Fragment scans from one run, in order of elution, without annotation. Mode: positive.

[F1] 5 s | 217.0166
# Product m/z|height
176.0141|14
175.9738|30
173.0696|32
158.0044|73
157.9659|28
157.0144|20
155.0572|57
133.9680|24
129.0625|8
116.9783|17
111.1120|9
111.0396|22
98.9698|100
83.0461|8

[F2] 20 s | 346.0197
# Product m/z|height
327.9897|10
302.0127|100
285.9839|15
284.0042|53
258.0252|18
256.0101|11
241.9957|20
240.0163|13
214.0387|27
196.0291|16
194.0128|13
172.9775|13
115.1161|27
99.0863|10

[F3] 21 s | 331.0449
# Product m/z|height
331.0445|100
305.0645|5
287.0548|37
269.0472|26
251.0303|12
243.0630|8
225.0557|23
207.0441|14
183.0426|4
181.0690|7
179.0524|5
163.0587|4
124.0068|5
56.9688|5

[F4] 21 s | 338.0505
# Product m/z|height
338.0461|4
285.0464|18
283.0484|4
235.0255|2
232.0482|8
230.0494|3
194.0686|3
179.0408|88
177.0438|100
105.0871|3
90.0592|4
88.0639|17
73.0338|6
71.0402|22

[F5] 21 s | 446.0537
# Product m/z|height
429.2373|13
429.2235|11
340.0548|22
340.0434|23
338.0542|64
336.0621|18
287.0414|42
285.0494|65
283.0518|10
232.0427|19
230.0432|10
181.0350|19
179.0399|100
177.0442|74

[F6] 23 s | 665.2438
# Product m/z|height
665.2477|100
647.2336|22
629.2231|12
627.2142|8
605.2300|15
587.2114|12
529.1982|20
461.1545|12
443.1443|17
425.1409|12
333.0980|10
315.1337|26
298.1077|9
260.9260|8

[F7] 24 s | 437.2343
# Product m/z|height
377.1181|27
377.0613|62
355.1488|27
355.0712|100
354.9749|60
354.9515|20
354.8890|33
339.1134|63
339.0978|33
338.9958|94
294.8736|55
166.9518|62
136.9408|21
116.8913|29

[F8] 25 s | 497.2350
# Product m/z|height
497.2357|100
414.9016|4
399.0792|1
398.9224|22
332.8932|15
316.9204|82
300.9468|23
234.9178|35
218.9422|50
218.2573|1
202.9694|2
136.9404|83
120.9676|1

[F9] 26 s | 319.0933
# Product m/z|height
319.0949|53
274.9090|5
236.9155|26
234.9285|2
233.0375|2
220.9411|47
220.9036|2
218.9420|22
176.9346|1
176.8780|2
138.9381|100
136.9402|49
122.9215|1
94.9312|5

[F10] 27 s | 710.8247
# Product m/z|height
710.8271|36
612.8807|34
612.8404|100
552.8011|33
530.8492|27
514.8702|52
512.8771|45
414.8966|51
356.8570|41
334.9020|36
318.9309|41
316.9131|52
234.9207|70
176.8727|31

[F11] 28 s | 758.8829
# Product m/z|height
758.8827|100
660.9651|14
660.8944|19
594.8702|15
578.9058|44
562.9315|34
496.8918|20
480.9266|41
464.9342|15
398.9124|13
332.8889|13
316.9169|57
300.9461|35
218.9454|15

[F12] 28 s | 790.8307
# Product m/z|height
790.8263|100
692.8531|30
610.8542|51
610.8361|25
594.8746|57
512.8720|66
496.9164|10
496.8989|51
414.9115|21
414.8927|34
332.8937|23
316.9200|73
234.9196|39
136.9424|12

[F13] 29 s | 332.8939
# Product m/z|height
332.8935|22
272.9427|5
234.9177|97
176.8783|2
136.9408|100

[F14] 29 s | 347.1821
# Product m/z|height
347.1830|100
315.1351|3
303.0354|15
287.0487|2
265.1374|3
265.0689|2
260.9292|6
257.0420|4
249.0566|3
249.0243|2
199.0580|4
198.0600|6
166.9505|8
138.9771|6

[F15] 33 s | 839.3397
# Product m/z|height
839.3370|14
453.1673|100
425.1357|41

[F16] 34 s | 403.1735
# Product m/z|height
385.2247|17
385.1733|21
350.2713|12
343.1302|16
321.0939|8
283.1153|86
265.1115|28
223.1038|9
137.0624|22
119.0495|100
117.0697|9
111.0134|7
91.0568|16
59.0651|12

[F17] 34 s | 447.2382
# Product m/z|height
447.2394|100
430.1938|10
429.3278|3
429.3081|2
416.2112|4
253.0847|3
195.0361|5
194.1147|4
136.0823|2
133.0634|3
119.0843|5
105.0702|2
60.0666|4
59.0634|14

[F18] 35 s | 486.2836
# Product m/z|height
486.2869|100
469.3426|6
469.3271|3
451.3404|7
433.3313|8
426.1411|2
405.3239|3
387.1761|7
219.1719|2
133.0860|3
105.0674|3
100.1120|27
89.0569|3
83.0843|7

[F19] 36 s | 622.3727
# Product m/z|height
622.3728|100
453.1572|3
438.1789|7
432.2361|4
415.2115|13
404.2100|13
387.1827|39
281.1405|2
267.1237|4
219.1745|100
208.1359|2
121.0597|2
119.0866|2
105.0695|3

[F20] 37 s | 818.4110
# Product m/z|height
818.4069|17
432.2382|50
415.2115|100
404.2078|11
397.2011|1
387.1806|19
295.1168|2
281.1393|5
267.1239|1
135.0805|2
119.0861|10
105.0713|1

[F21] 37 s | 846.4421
# Product m/z|height
846.4387|14
432.2366|43
415.2099|100
413.8842|1
397.2007|3
295.1177|3
281.1385|11
135.0807|5
119.0862|13

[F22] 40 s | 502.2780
# Product m/z|height
502.2751|100
485.3604|3
467.3715|3
449.3570|1
415.2152|12
281.1351|3
277.1343|2
135.0827|4
119.0850|9
88.0767|21
70.0665|1

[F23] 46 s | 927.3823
# Product m/z|height
927.3892|36
924.3769|1
867.3577|17
864.5953|1
513.3789|2
513.3530|3
513.2632|2
513.1756|100
513.1075|1
495.1957|2
453.1586|13
437.1890|2
415.2135|2
379.1118|3

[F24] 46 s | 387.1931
# Product m/z|height
387.1935|91
370.1861|30
331.1299|100
314.1226|23
313.1199|6
275.0654|11
258.0594|3
257.0579|2
231.0779|6
227.0484|3
175.0149|39
105.0704|2
83.0507|4
57.0731|1

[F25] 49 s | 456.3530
# Product m/z|height
456.3580|100
439.3340|79
421.3294|61
403.3197|47
385.3087|19
375.3272|22
367.3080|5
361.3080|6
327.2031|17
303.2308|5
279.2277|6
177.1114|7
133.0861|10
89.0608|8

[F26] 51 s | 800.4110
# Product m/z|height
800.4144|20
783.3833|1
432.2380|26
415.2120|100
397.2019|2
386.2092|28
369.1827|63
313.1208|13
295.1175|1
281.1396|6
135.0810|3
119.0866|9

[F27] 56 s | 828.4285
# Product m/z|height
828.4310|20
634.1663|4
460.2691|16
432.2374|11
415.2120|29
414.2280|100
397.2006|94
281.1382|3
263.1286|13
247.1310|2
217.1221|2
207.1040|2
135.0790|2
119.0851|12

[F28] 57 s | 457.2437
# Product m/z|height
440.3430|8
440.2693|27
423.2374|12
422.3344|12
415.1343|8
397.2301|10
355.2176|19
337.2059|25
198.9886|17
180.9794|9
161.1320|56
133.1035|14
119.0824|18
59.0628|100

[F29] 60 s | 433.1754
# Product m/z|height
433.1780|5
416.2151|100
415.2059|3
398.2061|3
296.1211|2
282.1409|20
281.1384|13
136.0826|7
135.0791|14
134.0679|6
133.0641|12
120.0887|19
119.0846|39
107.0836|3

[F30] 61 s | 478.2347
# Product m/z|height
478.2330|100
461.2385|26
461.2205|70
437.2021|58
433.1864|87
353.1842|19
165.0270|3
134.0661|2
133.0646|2
119.0835|46

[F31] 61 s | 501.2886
# Product m/z|height
501.2930|100
483.3949|8
448.3394|4
441.1368|8
362.8455|3
297.1410|3
119.0860|9
59.0625|12

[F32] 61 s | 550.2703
# Product m/z|height
550.2726|100
533.3878|5
533.2916|8
533.2150|13
515.3769|11
505.2145|25
497.3568|7
494.1939|12
492.3069|10
479.3493|15
477.1823|19
449.1490|37
393.0871|11
105.0691|21

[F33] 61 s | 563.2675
# Product m/z|height
563.2696|100
296.9452|2
195.0345|17
59.0622|12

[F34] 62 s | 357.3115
# Product m/z|height
357.3146|45
340.3641|10
340.1817|13
340.1632|7
339.2268|3
338.9864|2
284.1146|20
277.0244|2
236.9702|2
228.0644|3
228.0474|3
227.0501|14
207.1789|2
59.0633|100

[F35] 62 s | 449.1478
# Product m/z|height
449.1496|100
431.8956|1
396.7514|2
393.0847|97
392.0735|2
386.1812|1
337.0190|43
315.0898|1
260.9925|9
175.0079|1
147.1159|4
133.0650|4
105.0766|2
83.0499|2

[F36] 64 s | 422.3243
# Product m/z|height
422.3260|100
405.1627|23
363.2589|2
349.0955|28
307.1935|2
293.0331|5
231.0719|1
195.0327|3
175.0178|3
123.1172|1
109.1032|2
85.0300|5
81.0735|2
67.0563|1

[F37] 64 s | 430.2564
# Product m/z|height
430.2542|65
413.2883|8
413.2014|58
395.1817|6
385.2035|17
311.3046|9
296.1570|3
279.1202|24
251.1266|72
133.0653|100
119.0968|3
119.0854|10
80.9949|4
59.0633|7

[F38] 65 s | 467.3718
# Product m/z|height
450.1491|49
449.3720|55
449.3580|13
431.3474|88
413.3391|100
403.3494|22
395.3416|6
394.0932|37
389.3495|30
347.2512|17
347.1482|9
319.2408|11
315.1081|16
273.2554|15

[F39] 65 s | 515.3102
# Product m/z|height
515.3132|100
498.3683|1
498.2729|2
497.3141|1
470.2741|1
456.2136|1
416.2098|2
321.2397|2
237.0804|1
217.0139|1
120.0886|1
119.0831|2
100.1130|2
59.0630|15

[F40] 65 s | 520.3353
# Product m/z|height
520.3317|79
503.2343|100
502.2929|2
447.1663|12
353.1823|6
321.2537|2
217.1011|9
186.0807|3
185.0770|4
184.0741|9
182.2049|3
119.0859|1
105.1121|2
104.1087|3

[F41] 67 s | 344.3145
# Product m/z|height
344.3103|17
327.1976|14
327.0783|100
326.2439|7
251.0463|9
251.0009|3
233.0347|4
228.0946|4
215.0263|7
185.1348|3
168.0586|4
157.1011|11
153.0675|3
152.0632|7

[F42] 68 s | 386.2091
# Product m/z|height
386.2076|43
369.1843|32
313.1197|100
281.1748|7
219.1368|24
215.1417|37
201.1272|13
187.1126|5
173.1318|16
173.0960|5
159.0800|15
145.1007|5
133.0643|5
119.0850|4

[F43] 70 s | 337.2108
# Product m/z|height
337.2130|100
279.0964|17
277.0251|5
215.8945|5
187.1129|10
157.1038|4
149.0245|5
145.0662|3
133.0634|25
131.0904|2
119.0819|2
105.0710|4
59.0632|93
57.0739|2

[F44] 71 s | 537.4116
# Product m/z|height
537.4148|83
520.4219|12
520.4011|17
520.2428|100
519.4102|41
502.3940|84
501.3822|20
483.3686|13
475.1616|15
406.3012|9
397.1939|9
394.0931|19
392.2937|20
105.0718|10

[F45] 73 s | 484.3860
# Product m/z|height
484.3858|76
467.3683|100
449.3656|35
431.3512|42
421.3596|10
413.3343|24
407.3568|9
403.3590|24
389.3374|14
385.3639|4
331.2662|4
327.1971|7
319.2605|4
133.0875|7

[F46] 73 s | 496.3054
# Product m/z|height
479.3712|10
478.3202|100
461.3535|7
397.1978|48
283.1698|13
263.1269|28
186.0760|36
185.0778|53
184.0750|81
119.0842|7
105.1094|10
104.1083|30
100.1140|59
83.0890|8

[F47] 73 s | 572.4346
# Product m/z|height
572.4357|100
555.4211|42
555.3690|9
537.4125|23
519.4027|13
510.3204|9
313.2445|7
295.2295|17
274.2711|8
239.1605|21
179.1459|8
177.1151|6
157.0534|5
133.0895|9

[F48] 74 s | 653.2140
# Product m/z|height
653.2134|100
651.0917|8
616.1636|18
59.0615|16

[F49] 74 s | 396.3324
# Product m/z|height
396.3365|91
379.3070|100
379.2128|17
361.2741|11
261.1487|10
239.1471|37
229.2248|7
185.1953|5
177.1103|6
149.0226|57
133.0890|12
101.0593|6
89.0614|15
71.0884|6

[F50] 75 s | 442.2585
# Product m/z|height
442.2592|33
397.2005|100
263.1268|27
217.1228|2
207.1004|5
199.1102|4
175.1382|3
171.1203|3
149.0935|4
135.0805|4
133.0660|5
119.0857|13
107.0854|4
91.0554|2

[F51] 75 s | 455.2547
# Product m/z|height
455.2545|100
119.0862|6
59.0629|79

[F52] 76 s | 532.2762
# Product m/z|height
532.2785|100
515.4081|10
515.3393|7
476.2387|7
473.2005|38
452.3743|7
435.3632|16
367.3336|6
318.2675|8
301.2690|7
282.2502|5
253.1351|7
244.1669|8
104.1064|12

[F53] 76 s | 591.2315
# Product m/z|height
591.2308|11
533.3473|2
532.2460|30
531.2552|3
531.2399|1
416.2250|8
393.0754|4
195.0361|100
152.9885|4
116.9668|12
104.1109|2
86.1014|2
59.0669|3
59.0602|3

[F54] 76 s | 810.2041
# Product m/z|height
810.2021|98
616.1754|100
557.1525|1
397.2016|11
263.1299|1

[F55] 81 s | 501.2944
# Product m/z|height
501.2976|100
485.0481|1
484.3657|2
483.3370|1
456.2225|2
161.1336|1
59.0875|1
59.0629|25

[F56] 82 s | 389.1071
# Product m/z|height
371.0564|19
329.0166|2
299.0727|3
297.0828|4
281.0523|8
225.0414|2
223.0634|9
207.0331|7
195.0357|100
177.0223|2
152.9906|2
149.0437|4
134.9790|4
116.9686|27

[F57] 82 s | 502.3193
# Product m/z|height
484.2831|38
459.2266|3
441.2390|3
361.2723|100
330.2845|5
287.2315|7
269.2243|6
216.0594|5
203.1746|4
185.1310|3
171.1175|3
147.1162|3
133.1009|3
62.0614|3

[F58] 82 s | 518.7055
# Product m/z|height
500.3732|16
469.2494|32
455.3352|21
455.1806|29
415.2200|15
219.1335|11
184.0722|100
119.0862|29
104.1053|30
71.0744|6

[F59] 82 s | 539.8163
# Product m/z|height
539.8176|100
521.4217|21
510.2789|6
504.4078|17
503.4094|11
503.3382|10
502.3284|12
473.1864|6
455.1841|10
407.3164|7
394.3054|5
391.3711|7
319.1941|8
104.1084|9

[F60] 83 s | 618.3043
# Product m/z|height
618.3079|100
559.1804|2
558.2839|14
520.3455|1
502.2617|6
499.2175|3
473.1976|1
455.1837|3
443.1900|1
439.1939|2
424.3451|16
319.1965|5
184.0717|1
104.1088|4

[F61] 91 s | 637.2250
# Product m/z|height
637.2186|100
620.4359|4
606.8250|4
577.3760|29
577.3316|3
577.2536|4
559.3723|12
539.8088|6
520.3289|9
518.3005|3
517.3467|3
497.3362|6
195.0328|13
59.0629|11

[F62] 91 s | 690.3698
# Product m/z|height
690.3689|22
630.1976|5
505.3076|3
504.3113|3
503.3052|2
496.3379|100
478.3304|3
459.2802|1
184.0718|25
133.0865|2

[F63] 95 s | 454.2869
# Product m/z|height
437.3658|3
437.3540|16
418.3609|1
403.0356|5
313.2744|100
257.2520|11
149.0195|12
141.0977|2
100.1162|1
89.0619|2
89.0519|2
71.0891|2
57.0702|4

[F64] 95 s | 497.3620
# Product m/z|height
495.7558|1
479.3305|11
314.2778|2
185.0765|28
184.0738|100
125.0001|4
104.1070|2
86.0972|3

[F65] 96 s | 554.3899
# Product m/z|height
554.3965|11
537.4124|1
519.4025|1
496.3419|100
478.3295|5
184.0739|25
104.1071|2

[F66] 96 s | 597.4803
# Product m/z|height
597.4823|100
535.2964|40
535.2648|4
521.3364|3
498.3536|3
498.3344|22
497.3302|29
479.2646|11
403.3289|8
334.1823|7
195.0395|18
185.0775|2
184.0757|14
59.0611|11

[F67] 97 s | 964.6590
# Product m/z|height
964.6652|20
518.3225|100
496.3396|22
459.2480|6

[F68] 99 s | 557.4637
# Product m/z|height
555.6575|4
540.4244|37
522.4224|41
504.4141|15
499.3474|18
372.2318|100
371.2277|76
327.2025|5
221.1380|4
178.1161|7
177.1132|18
134.0903|8
133.0871|31
89.0617|19

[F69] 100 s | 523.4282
# Product m/z|height
521.6655|2
505.4080|1
505.3439|7
185.0773|23
184.0734|100
125.0001|3
86.0971|2

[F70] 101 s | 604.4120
# Product m/z|height
587.4172|8
587.3755|2
569.4255|1
546.3534|100
528.3692|1
528.3408|6
507.3306|3
305.2433|2
184.0742|11
133.0856|1
104.1085|3

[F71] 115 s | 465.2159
# Product m/z|height
465.2143|23
331.1467|59
313.1359|11
281.1061|10
259.0085|7
237.1633|26
235.1473|100
225.0691|7
223.1497|14
220.1269|30
209.1289|5
197.0752|10
131.0870|6
119.0862|10

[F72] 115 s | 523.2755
# Product m/z|height
521.6794|4
505.3481|42
504.3486|2
340.2935|5
258.1117|2
185.0771|23
184.0739|100
125.0004|5
105.1108|5
104.1082|23
86.0977|4

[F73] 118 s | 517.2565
# Product m/z|height
500.3647|19
500.2866|100
499.3705|60
482.1026|14
473.3806|9
466.0397|18
463.3701|31
387.9899|13
383.1956|13
323.1812|8
217.0170|16
133.0691|20
119.0844|81
105.0701|15

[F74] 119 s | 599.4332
# Product m/z|height
539.2436|2
526.2872|11
470.2234|8
364.1907|3
346.1776|4
337.2067|26
319.1948|100
237.0815|2
219.1721|5
217.1570|2
217.0191|2
179.1057|2
163.1106|2
59.0636|8

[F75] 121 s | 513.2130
# Product m/z|height
513.2151|48
496.4030|2
495.3530|4
478.3934|1
457.1501|100
432.3969|1
393.1834|3
250.9810|2
195.0373|4
186.0775|5
185.0735|5
184.0724|10
105.1100|2
104.1088|3

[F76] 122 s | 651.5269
# Product m/z|height
651.5255|100
595.2573|9
539.1863|2
468.1607|3
467.1579|3
457.3439|3
377.3196|1
237.0846|1
219.1780|3
195.0367|5
184.0693|1
163.1136|2
59.0769|2
59.0624|9

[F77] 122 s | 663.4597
# Product m/z|height
663.4650|100
646.3199|5
604.3299|2
562.3495|1
553.2509|1
533.3510|2
532.3378|2
523.3529|3
469.3084|2
469.2097|2
195.0368|20
184.0716|10
173.0734|2
116.9697|2

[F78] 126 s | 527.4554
# Product m/z|height
510.4081|35
510.1894|15
454.1284|6
328.2054|100
327.2021|97
284.1783|3
283.1760|4
239.1498|4
221.1389|4
178.1155|6
177.1126|15
134.0898|11
133.0864|35
89.0610|22

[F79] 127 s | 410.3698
# Product m/z|height
393.3625|9
393.2772|6
393.2345|69
375.2721|3
301.3013|5
279.1567|20
167.0410|19
149.0249|100
115.0800|8
71.0866|7
59.0642|89

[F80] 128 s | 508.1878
# Product m/z|height
508.1872|26
491.2221|100
490.2165|8
435.1609|87
434.1587|33
379.0985|51
378.0944|37
377.0892|8
337.1856|8
323.0345|17
322.0314|17
321.0295|7
184.0731|16
104.1085|31

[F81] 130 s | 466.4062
# Product m/z|height
466.4082|100
449.3672|21
431.3514|23
421.3574|4
413.3364|19
403.3585|23
395.3369|3
389.3545|3
385.3492|2
279.2294|7
239.1492|13
177.1081|3
133.0916|3
89.0615|2

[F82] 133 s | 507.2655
# Product m/z|height
490.2202|100
489.2173|2
434.1568|66
433.1508|16
378.0952|71
377.0917|37
336.1795|6
322.0312|22
321.0280|21
280.1166|2
272.2068|2
241.0620|2
223.0521|2
147.0208|7

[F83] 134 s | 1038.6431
# Product m/z|height
1038.6383|13
550.3054|18
549.3031|27
548.2975|11
533.2808|46
532.2760|55
531.2742|29
508.3740|100
490.2143|2
412.1873|2
398.2019|4
397.2008|2
307.1193|2
119.0845|4

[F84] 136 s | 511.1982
# Product m/z|height
511.1979|100
493.3516|10
492.3411|3
473.1503|1
455.1360|34
328.2935|1
251.1994|1
185.0764|7
184.0737|30
166.0656|1
124.9975|1
105.1112|1
104.1076|7
86.1005|1

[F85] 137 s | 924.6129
# Product m/z|height
924.6060|5
847.6013|1
668.2900|3
668.2574|1
548.2986|2
546.3568|4
531.2773|2
531.2547|1
510.3588|1
438.3752|1
411.0428|4
394.3537|100
377.3270|55
195.1222|24

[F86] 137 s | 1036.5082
# Product m/z|height
1036.5066|36
562.3281|3
548.3002|40
547.2778|2
546.3425|1
531.2736|100
506.3629|4
506.2481|2
489.2157|2
411.1805|5
397.2004|7
307.1166|1
263.1280|2
119.0851|4

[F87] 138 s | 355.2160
# Product m/z|height
355.2169|10
338.3482|2
331.2142|4
313.2064|34
295.1949|100
263.2384|1
98.9737|2

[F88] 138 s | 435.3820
# Product m/z|height
435.3808|100
417.3546|3
417.3315|14
379.0929|7
377.1784|6
295.1908|10
228.9950|2
183.0464|8
165.1684|1
133.0992|3
117.0110|3
109.1016|3
83.0884|1
59.0635|21

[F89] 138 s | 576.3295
# Product m/z|height
576.3295|100
531.2719|64
520.3330|1
411.1788|6
397.2019|10
307.1159|4
279.1261|1
263.1277|9
237.1598|1
235.1434|2
199.1103|1
135.0785|1
133.0648|5
119.0852|25

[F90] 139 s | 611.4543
# Product m/z|height
594.4793|68
593.4630|5
576.4688|65
569.4410|13
558.4594|35
551.4323|100
540.4478|8
404.3568|14
355.2163|9
313.2054|37
295.1940|89
280.2363|13
279.2329|17
278.2170|6

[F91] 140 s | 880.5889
# Product m/z|height
880.5792|3
863.5956|3
820.5727|7
548.3000|43
546.3517|4
531.2729|100
524.3623|5
397.2038|5
350.3219|8
333.2920|7
307.1147|3
151.0953|6
133.0630|3
119.0855|6

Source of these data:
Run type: pooled QC
Method: positive mode
Data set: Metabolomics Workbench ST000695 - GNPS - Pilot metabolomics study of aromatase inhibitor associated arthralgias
